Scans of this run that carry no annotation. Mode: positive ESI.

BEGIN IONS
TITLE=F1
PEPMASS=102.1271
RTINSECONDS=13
60.043 100
60.079 20
END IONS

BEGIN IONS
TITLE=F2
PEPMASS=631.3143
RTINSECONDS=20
111.037 6
155.060 53
173.070 60
208.089 9
217.093 100
261.117 13
316.132 11
327.124 8
345.133 23
371.147 5
389.156 38
424.176 10
433.180 85
477.204 25
527.724 11
549.737 11
558.741 12
561.219 13
587.232 5
605.242 24
613.757 19
622.761 20
END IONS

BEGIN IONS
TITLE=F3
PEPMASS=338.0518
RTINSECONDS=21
71.036 11
88.059 5
177.032 97
179.029 100
221.007 4
261.142 4
285.026 6
END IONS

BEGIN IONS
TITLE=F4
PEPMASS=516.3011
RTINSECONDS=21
155.069 28
173.080 33
199.095 4
217.106 57
217.126 4
235.114 5
261.132 15
270.000 4
323.171 7
345.155 7
389.181 20
393.227 4
396.992 5
433.207 100
434.004 5
451.217 50
462.260 11
468.242 48
480.276 10
481.266 9
499.282 17
516.298 28
END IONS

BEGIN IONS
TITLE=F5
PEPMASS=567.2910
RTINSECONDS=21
112.896 7
155.069 10
173.081 9
208.065 5
217.107 17
262.923 10
319.242 7
337.255 13
402.888 7
426.927 7
433.206 18
462.266 71
480.279 53
484.890 10
498.287 26
514.569 6
516.205 16
516.294 26
533.200 100
533.329 29
533.362 7
567.283 22
END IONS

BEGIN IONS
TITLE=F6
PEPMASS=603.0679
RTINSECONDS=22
112.894 89
114.893 48
136.939 36
166.952 43
217.105 41
252.859 31
260.926 51
268.829 59
270.825 53
292.873 65
294.871 51
302.939 31
433.205 64
462.269 51
480.273 67
498.282 34
533.199 90
533.323 45
567.193 96
567.239 71
567.294 100
567.332 91
END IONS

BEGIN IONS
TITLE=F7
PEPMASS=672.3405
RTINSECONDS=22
112.895 24
114.893 20
136.938 29
268.832 29
270.828 43
276.901 24
278.900 18
292.875 65
294.872 55
296.868 19
316.918 16
434.834 23
492.795 19
508.767 31
510.766 25
511.156 17
516.836 19
574.794 19
574.824 24
608.734 24
609.271 100
609.306 23
END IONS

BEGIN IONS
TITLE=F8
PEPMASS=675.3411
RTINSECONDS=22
112.895 10
114.893 8
136.938 13
217.106 8
218.942 12
234.914 8
268.834 16
270.830 12
276.905 14
292.875 29
294.872 20
316.918 13
450.808 8
511.156 11
572.828 8
577.232 29
593.212 17
672.218 8
672.292 100
672.329 9
672.365 75
672.766 16
END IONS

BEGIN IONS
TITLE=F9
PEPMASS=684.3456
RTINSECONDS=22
112.894 20
136.939 33
218.942 18
234.916 35
292.875 94
294.872 34
308.850 47
316.921 27
332.894 25
390.851 24
433.204 23
488.830 86
577.228 19
586.693 18
586.804 100
649.305 26
672.294 17
672.364 23
675.224 28
675.251 18
675.321 73
684.347 77
END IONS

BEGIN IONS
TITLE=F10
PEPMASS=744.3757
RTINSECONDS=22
136.941 27
234.917 29
268.831 20
270.827 30
292.876 100
294.873 61
300.948 26
308.850 37
310.849 19
316.919 42
450.806 36
466.784 58
474.855 24
488.829 28
490.828 23
548.788 78
564.758 65
564.931 23
586.804 23
646.764 51
684.393 47
744.383 38
END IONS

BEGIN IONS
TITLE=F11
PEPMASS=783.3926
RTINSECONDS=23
136.939 28
218.942 25
234.916 30
292.876 75
294.874 39
300.945 20
308.848 40
316.922 48
332.892 30
466.780 34
472.851 18
488.831 22
489.833 20
564.757 18
586.812 18
672.259 18
685.383 23
723.136 32
744.233 30
744.278 37
744.410 100
744.756 26
END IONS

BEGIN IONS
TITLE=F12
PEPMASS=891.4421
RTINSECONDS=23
136.941 8
234.916 13
292.875 25
294.870 8
300.946 12
308.849 12
316.919 18
318.916 8
332.895 12
398.920 10
472.857 12
512.872 9
515.880 8
516.214 8
546.950 12
744.277 11
783.298 51
783.372 100
783.460 12
792.796 12
793.314 11
793.811 8
END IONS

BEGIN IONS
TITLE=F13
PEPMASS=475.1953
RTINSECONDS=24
114.893 6
136.940 3
294.873 17
471.163 86
475.193 100
END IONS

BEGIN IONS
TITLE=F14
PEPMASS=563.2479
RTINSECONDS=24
136.939 21
202.969 4
218.942 17
234.916 4
284.972 7
300.946 33
316.919 12
382.951 7
398.922 8
464.951 20
475.194 5
480.926 11
519.220 63
563.246 100
END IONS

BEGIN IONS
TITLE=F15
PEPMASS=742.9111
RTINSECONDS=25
136.939 12
218.942 14
234.916 10
284.971 6
292.874 15
300.946 30
316.918 23
382.948 7
398.923 14
464.950 16
472.851 5
480.927 23
496.899 6
546.784 5
546.952 7
562.927 37
578.904 19
644.929 14
687.261 100
734.840 8
735.315 30
742.905 58
END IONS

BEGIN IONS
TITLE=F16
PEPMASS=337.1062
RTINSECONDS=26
94.929 6
96.928 6
112.893 2
136.940 53
138.938 25
140.938 12
144.923 2
176.865 3
178.872 3
192.909 2
209.130 4
218.125 2
234.917 22
234.938 4
235.074 3
235.170 3
236.914 18
238.916 7
238.929 3
255.061 7
319.246 4
337.105 100
END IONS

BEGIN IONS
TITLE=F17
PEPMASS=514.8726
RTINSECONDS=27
136.938 3
176.875 10
218.948 3
236.913 8
316.920 5
334.894 4
416.890 7
447.253 5
474.167 9
474.285 3
481.243 6
485.166 18
485.207 100
485.276 3
514.868 5
END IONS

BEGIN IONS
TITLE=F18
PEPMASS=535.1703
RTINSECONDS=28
176.876 2
236.913 1
277.086 2
316.913 1
318.912 1
334.893 1
356.852 2
447.255 3
453.251 2
464.278 3
474.166 3
480.924 1
482.265 1
485.145 3
485.206 19
514.878 2
515.001 1
515.184 17
515.253 2
515.276 1
518.296 2
535.170 100
END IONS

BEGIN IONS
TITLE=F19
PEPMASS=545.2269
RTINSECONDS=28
485.208 100
515.180 4
535.169 40
535.288 16
535.342 4
545.228 5
END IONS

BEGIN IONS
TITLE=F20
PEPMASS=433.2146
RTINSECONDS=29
119.085 4
388.184 3
416.215 10
425.135 100
433.218 42
END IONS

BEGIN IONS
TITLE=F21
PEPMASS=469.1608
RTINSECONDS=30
355.263 16
373.273 12
449.251 4
463.265 100
469.158 72
END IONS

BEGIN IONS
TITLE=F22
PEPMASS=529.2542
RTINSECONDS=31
355.265 8
373.272 6
463.270 8
469.163 28
469.233 100
529.251 5
END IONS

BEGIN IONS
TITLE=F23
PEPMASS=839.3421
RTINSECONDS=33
425.136 26
453.167 100
839.341 11
END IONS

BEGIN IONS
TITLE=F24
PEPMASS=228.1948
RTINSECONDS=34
55.055 33
65.043 8
67.055 23
69.073 17
81.070 34
81.082 8
83.085 12
93.069 17
95.084 58
97.103 12
109.099 26
111.076 11
119.083 13
123.116 9
133.100 15
135.114 14
137.093 12
151.146 9
175.145 64
193.157 49
211.167 30
228.193 100
END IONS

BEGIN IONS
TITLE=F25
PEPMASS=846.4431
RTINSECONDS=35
119.085 14
135.079 6
281.137 13
295.116 3
397.200 3
415.210 100
432.236 45
846.440 25
END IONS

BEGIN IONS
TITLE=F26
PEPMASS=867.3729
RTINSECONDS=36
451.721 6
453.165 100
454.057 15
454.077 11
454.243 8
454.379 10
454.408 12
454.553 30
454.719 27
454.879 22
455.055 13
867.367 19
END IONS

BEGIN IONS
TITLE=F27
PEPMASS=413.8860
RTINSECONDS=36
119.081 17
135.080 66
147.066 13
193.123 10
263.092 17
281.141 100
END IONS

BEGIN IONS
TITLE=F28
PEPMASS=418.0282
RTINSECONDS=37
118.071 3
119.085 100
120.088 92
121.092 26
122.094 5
129.056 7
135.079 22
136.084 6
136.091 5
137.082 4
149.075 10
281.135 10
283.138 9
414.223 10
414.245 3
415.916 12
END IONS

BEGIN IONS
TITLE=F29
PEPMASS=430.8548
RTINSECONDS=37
115.052 5
115.065 3
119.085 31
120.088 9
133.064 100
135.080 43
147.067 3
215.110 8
217.166 4
279.114 4
279.125 7
281.138 14
297.132 35
328.165 10
335.120 10
399.210 17
414.193 6
414.213 12
415.209 53
417.215 90
417.243 22
418.218 44
END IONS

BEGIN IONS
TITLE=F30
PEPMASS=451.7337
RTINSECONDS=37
133.066 41
135.080 15
155.071 10
217.102 15
280.127 19
281.137 26
297.129 18
415.195 16
415.213 25
417.182 16
417.213 100
417.298 10
418.211 31
431.156 11
431.199 8
431.213 16
431.234 5
431.263 63
434.155 16
434.332 11
435.166 48
435.303 16
END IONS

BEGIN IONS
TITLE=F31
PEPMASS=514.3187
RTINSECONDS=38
100.112 7
119.087 4
415.213 8
473.260 5
502.314 100
514.316 37
END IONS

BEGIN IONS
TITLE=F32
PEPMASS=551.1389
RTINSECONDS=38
415.213 3
453.166 100
502.314 19
514.182 5
514.313 18
551.141 7
END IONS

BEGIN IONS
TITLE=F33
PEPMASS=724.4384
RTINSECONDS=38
437.194 12
453.165 100
454.169 7
502.319 10
514.184 6
514.312 7
551.142 4
551.320 11
724.446 5
END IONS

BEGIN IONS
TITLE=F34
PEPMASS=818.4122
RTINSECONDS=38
119.085 18
135.080 6
281.135 6
387.182 14
404.211 11
413.884 3
415.210 100
432.237 53
437.194 19
453.166 47
454.165 7
502.311 5
724.387 6
724.432 9
724.479 4
818.416 19
END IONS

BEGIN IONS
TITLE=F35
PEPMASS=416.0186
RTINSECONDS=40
119.086 100
120.089 52
135.080 8
136.084 4
END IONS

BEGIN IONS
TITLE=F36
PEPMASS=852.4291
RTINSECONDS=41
437.194 100
438.198 95
END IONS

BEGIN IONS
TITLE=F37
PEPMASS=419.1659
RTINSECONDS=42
115.053 3
117.069 8
119.085 100
120.090 4
121.092 3
133.064 8
135.080 22
415.210 77
END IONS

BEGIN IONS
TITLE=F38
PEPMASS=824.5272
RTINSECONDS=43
409.172 4
410.176 4
415.210 35
432.237 13
437.192 57
438.196 72
453.166 100
824.529 7
END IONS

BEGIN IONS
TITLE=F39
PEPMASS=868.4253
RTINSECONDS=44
453.166 100
454.170 92
END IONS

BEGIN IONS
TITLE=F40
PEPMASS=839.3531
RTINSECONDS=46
415.210 5
425.148 21
453.167 100
460.269 4
839.351 17
END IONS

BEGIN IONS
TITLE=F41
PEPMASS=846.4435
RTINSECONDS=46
119.085 8
281.137 6
415.211 100
432.238 30
846.442 14
END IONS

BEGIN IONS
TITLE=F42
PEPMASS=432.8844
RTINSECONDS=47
98.984 6
107.085 4
119.085 71
120.089 22
133.064 4
135.080 31
136.083 10
208.952 4
210.949 5
281.137 11
282.141 8
320.918 6
322.915 4
415.210 38
416.214 100
430.887 5
432.883 18
END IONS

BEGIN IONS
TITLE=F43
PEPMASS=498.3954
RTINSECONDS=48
283.172 9
438.195 11
463.365 4
473.144 4
473.262 100
473.348 4
481.370 6
498.399 12
END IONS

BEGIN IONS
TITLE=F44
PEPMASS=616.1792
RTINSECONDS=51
230.246 1
415.251 1
450.148 1
456.160 1
466.849 1
467.138 1
467.180 14
498.151 1
557.161 13
599.434 1
614.209 1
616.174 100
END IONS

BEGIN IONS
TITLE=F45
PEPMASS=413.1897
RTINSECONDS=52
119.084 7
133.064 45
173.096 9
175.014 7
227.042 3
257.056 13
263.125 9
279.120 22
313.120 100
369.145 5
369.182 55
369.212 6
369.251 3
373.178 4
395.183 4
END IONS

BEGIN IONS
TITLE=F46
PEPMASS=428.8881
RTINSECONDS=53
98.985 13
119.084 17
133.064 7
133.099 4
135.080 9
208.952 27
281.138 10
313.122 3
318.922 25
369.183 3
398.204 4
415.210 100
428.890 58
END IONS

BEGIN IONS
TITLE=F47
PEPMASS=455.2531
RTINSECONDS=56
59.062 11
437.192 100
455.252 33
END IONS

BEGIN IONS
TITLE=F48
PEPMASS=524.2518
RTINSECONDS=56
331.130 11
377.090 6
387.192 7
395.100 21
433.154 7
451.164 100
455.168 13
507.226 5
524.256 14
END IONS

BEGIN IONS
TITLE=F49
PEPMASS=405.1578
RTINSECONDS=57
133.061 5
134.067 3
175.013 15
227.045 15
252.127 4
283.104 4
287.066 15
293.031 17
332.131 7
337.183 3
343.130 100
345.239 6
349.096 61
388.194 11
388.258 4
399.192 56
399.240 3
399.262 3
399.320 6
405.159 45
END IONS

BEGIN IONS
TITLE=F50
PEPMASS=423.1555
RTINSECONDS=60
156.095 2
175.017 2
269.264 3
299.256 2
313.237 6
316.137 4
337.182 2
346.023 3
350.100 9
355.284 2
372.186 4
372.274 2
372.309 63
406.164 14
423.155 100
END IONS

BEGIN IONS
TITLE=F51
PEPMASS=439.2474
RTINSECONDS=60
83.047 7
119.084 58
133.063 52
135.115 4
175.014 5
177.125 4
251.128 67
261.110 16
279.123 10
313.235 4
350.107 16
355.211 5
372.311 36
385.202 16
406.173 4
413.192 38
423.155 100
430.220 4
430.258 71
430.288 8
430.323 17
439.251 17
END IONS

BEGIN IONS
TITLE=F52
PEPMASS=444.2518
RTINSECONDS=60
59.061 4
119.085 40
133.065 7
175.059 5
235.149 7
251.124 8
251.137 5
287.068 6
293.143 10
343.130 30
372.305 3
399.199 29
406.163 4
423.158 16
427.211 27
430.261 6
439.154 6
439.190 26
439.208 16
439.244 6
439.282 4
444.251 100
END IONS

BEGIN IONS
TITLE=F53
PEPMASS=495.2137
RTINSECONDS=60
125.000 2
184.073 19
185.076 8
261.110 1
343.128 7
399.194 10
399.213 3
423.151 2
427.209 5
430.261 2
430.348 1
435.151 5
435.194 2
439.173 2
439.195 5
439.250 1
444.109 1
444.248 19
444.273 5
444.364 1
477.315 2
495.214 100
END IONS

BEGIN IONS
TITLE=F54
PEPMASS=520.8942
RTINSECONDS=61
184.073 21
185.074 4
202.979 4
208.950 9
318.920 17
399.186 4
423.152 5
439.196 5
444.251 11
495.153 4
495.213 100
495.306 6
495.323 21
503.228 12
503.245 3
504.232 18
520.891 34
END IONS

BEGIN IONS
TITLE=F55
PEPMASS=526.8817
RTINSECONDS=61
93.009 7
98.985 7
168.998 4
204.973 5
206.972 5
208.954 11
210.949 10
318.926 27
320.917 31
322.918 23
324.921 4
327.197 3
410.921 5
495.216 33
495.324 13
503.228 13
504.234 19
504.264 3
520.332 7
520.894 37
521.253 6
526.886 100
END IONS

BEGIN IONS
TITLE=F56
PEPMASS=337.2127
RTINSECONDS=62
254.247 11
272.258 100
337.215 21
END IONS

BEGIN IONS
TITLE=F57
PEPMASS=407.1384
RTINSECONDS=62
133.065 5
254.244 9
272.258 88
295.156 5
324.178 10
337.128 5
337.167 10
337.212 41
337.236 16
345.230 3
347.149 4
351.097 9
355.212 10
407.140 100
END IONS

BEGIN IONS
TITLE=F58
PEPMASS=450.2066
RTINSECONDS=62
98.984 12
117.069 5
119.085 57
135.078 8
208.949 10
210.942 10
272.257 46
320.919 27
322.914 11
337.214 34
337.231 6
349.100 17
351.088 8
405.147 7
405.184 7
407.137 89
407.160 33
407.182 100
432.885 59
432.907 16
433.176 92
433.204 13
END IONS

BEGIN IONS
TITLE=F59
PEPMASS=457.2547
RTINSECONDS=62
59.065 24
119.087 12
133.100 7
161.131 23
198.991 7
208.952 7
210.957 8
320.917 6
337.204 10
349.098 6
355.214 21
407.139 16
407.166 15
407.187 17
407.283 6
432.883 34
433.147 5
433.176 30
450.216 22
450.291 35
450.355 8
457.261 100
END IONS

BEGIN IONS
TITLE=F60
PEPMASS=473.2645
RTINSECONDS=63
59.062 43
119.084 5
133.064 3
135.079 7
281.136 6
415.210 64
425.233 4
457.307 3
460.268 82
473.263 100
END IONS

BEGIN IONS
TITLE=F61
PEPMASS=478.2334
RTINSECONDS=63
119.084 7
135.082 3
281.135 3
415.209 31
460.268 49
473.136 8
473.264 100
473.317 6
478.240 13
END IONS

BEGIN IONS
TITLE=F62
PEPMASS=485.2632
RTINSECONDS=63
59.062 4
88.114 7
119.085 4
415.209 29
428.234 8
433.178 33
437.195 16
460.248 6
460.267 34
461.186 8
461.240 4
468.355 16
468.383 12
473.138 8
473.259 100
473.294 4
473.356 6
478.226 26
478.278 14
478.318 90
478.342 11
485.260 18
END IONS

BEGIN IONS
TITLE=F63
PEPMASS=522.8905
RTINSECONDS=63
93.011 8
133.064 5
135.079 5
161.129 9
177.131 4
208.951 12
210.949 8
261.108 7
263.129 8
318.922 11
320.918 19
415.208 7
439.247 11
457.259 24
460.281 5
473.261 5
478.315 8
485.340 5
485.383 17
502.278 18
502.316 100
522.893 47
END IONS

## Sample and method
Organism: Mus musculus
Study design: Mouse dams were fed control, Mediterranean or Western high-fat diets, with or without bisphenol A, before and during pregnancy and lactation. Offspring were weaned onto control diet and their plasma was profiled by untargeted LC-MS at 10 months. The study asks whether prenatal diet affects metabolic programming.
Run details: treatment: maternal Mediterranean diet plus BPA; time: 10 months; material: plasma
Dataset: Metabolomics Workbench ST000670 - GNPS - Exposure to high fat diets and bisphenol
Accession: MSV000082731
